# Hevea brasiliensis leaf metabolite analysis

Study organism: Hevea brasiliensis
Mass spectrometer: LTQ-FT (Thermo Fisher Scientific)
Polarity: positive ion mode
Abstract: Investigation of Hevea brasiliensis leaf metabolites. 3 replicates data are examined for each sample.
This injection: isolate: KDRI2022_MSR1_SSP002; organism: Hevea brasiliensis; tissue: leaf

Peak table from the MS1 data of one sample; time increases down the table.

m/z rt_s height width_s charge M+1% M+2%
1376.769 2482 7.1e3 10 - - -
405.447 2482 5.8e3 28 - - -
1027.835 2482 5.3e3 6 - - -
377.042 2484 3.0e4 24 - - -
379.039 2484 1.9e4 7 - - -
236.184 2484 1.7e4 18 - - -
1368.775 2484 5.3e3 10 3 182 -
304.641 2485 1.2e4 31 2 59 -
405.459 2485 6.1e3 18 - - -
1032.531 2485 6.0e3 10 - - -
405.447 2486 5.9e3 14 - - -
304.634 2488 1.0e4 26 2 62 -
553.262 2488 9.2e3 29 - - -
469.354 2492 2.1e4 34 - - -
311.996 2492 1.2e4 12 - - -
304.641 2492 1.2e4 15 - - -
377.042 2497 2.9e4 14 - - -
309.991 2497 8.5e3 12 - - -
379.039 2506 1.8e4 17 - - -
304.634 2506 8.7e3 17 2 51 -
1002.521 2511 5.7e3 9 1 43 -
304.635 2514 7.6e3 12 - - -
377.042 2516 2.4e4 12 - - -
271.188 2516 1.0e4 31 - - -
405.458 2519 5.3e3 32 - - -
767.345 2522 2.7e4 17 - - -
347.693 2522 1.4e4 6 - - -
233.113 2522 1.1e4 17 - - -
697.406 2522 8.7e3 8 - - -
358.665 2522 8.3e3 6 - - -
354.271 2522 8.0e3 8 - - -
761.313 2522 7.7e3 17 - - -
767.305 2522 6.0e3 17 - - -
1118.724 2524 3.0e4 75 1 64 27
762.331 2524 9.8e3 15 - - -
358.161 2524 7.6e3 17 - - -
225.787 2524 7.0e3 9 - - -
843.407 2524 5.9e3 15 - - -
694.334 2524 5.7e3 15 - - -
349.679 2526 3.3e4 13 - - -
347.199 2526 3.0e4 13 2 66 -
353.260 2526 2.6e4 11 1 18 -
338.679 2526 2.6e4 9 2 35 -
659.335 2526 2.4e4 11 1 32 -
696.316 2526 2.1e4 11 2 61 -
231.463 2526 2.0e4 11 3 23 -
349.675 2526 2.0e4 13 2 32 -
353.266 2526 1.7e4 13 - - -
233.115 2526 1.6e4 9 - - -
347.189 2526 1.6e4 15 2 55 -
231.471 2526 1.5e4 13 3 51 -
688.362 2526 1.3e4 11 2 60 -
338.682 2526 1.3e4 9 2 32 -
1375.667 2526 1.2e4 11 - - -
329.683 2526 1.2e4 13 - - -
1054.403 2526 1.0e4 9 - - -
231.798 2526 9.7e3 13 - - -
1370.708 2526 9.0e3 9 - - -
350.176 2526 7.4e3 11 - - -
329.674 2526 6.6e3 11 - - -
339.189 2526 6.2e3 9 - - -
338.680 2528 3.3e4 11 2 27 -
694.346 2528 3.1e4 11 1 37 55
843.455 2528 2.2e4 17 1 48 14
715.331 2528 2.2e4 15 1 39 -
347.205 2528 2.2e4 11 2 37 -
1101.697 2528 2.1e4 107 1 83 -
349.664 2528 1.8e4 11 - - -
497.294 2528 1.8e4 11 - - -
349.683 2528 1.7e4 15 2 39 -
349.676 2528 1.6e4 15 2 41 -
338.692 2528 1.5e4 11 - - -
1148.601 2528 1.4e4 13 2 131 -
678.362 2528 1.4e4 13 - - -
225.795 2528 1.3e4 7 - - -
349.667 2528 1.3e4 13 - - -
225.788 2528 1.2e4 9 - - -
231.465 2528 1.1e4 11 3 41 -
515.304 2528 1.1e4 11 - - -
350.171 2528 1.1e4 9 - - -
358.156 2528 1.1e4 15 2 29 -
347.209 2528 9.8e3 11 - - -
687.863 2528 9.7e3 11 - - -
231.460 2528 8.9e3 13 - - -
338.674 2528 8.8e3 13 2 35 -
349.687 2528 8.0e3 11 - - -
1376.795 2528 7.5e3 9 - - -
233.117 2528 6.6e3 11 - - -
225.791 2528 6.3e3 11 - - -
329.686 2528 5.9e3 9 - - -
377.042 2531 2.8e4 20 - - -
761.289 2531 9.9e3 13 - - -
381.036 2531 8.2e3 15 - - -
835.333 2531 5.7e3 17 - - -
304.641 2533 1.1e4 39 - - -
768.348 2533 8.8e3 17 - - -
829.315 2533 8.3e3 17 - - -
309.004 2533 7.5e3 50 - - -
382.030 2533 6.1e3 13 - - -
304.634 2535 6.2e3 13 - - -
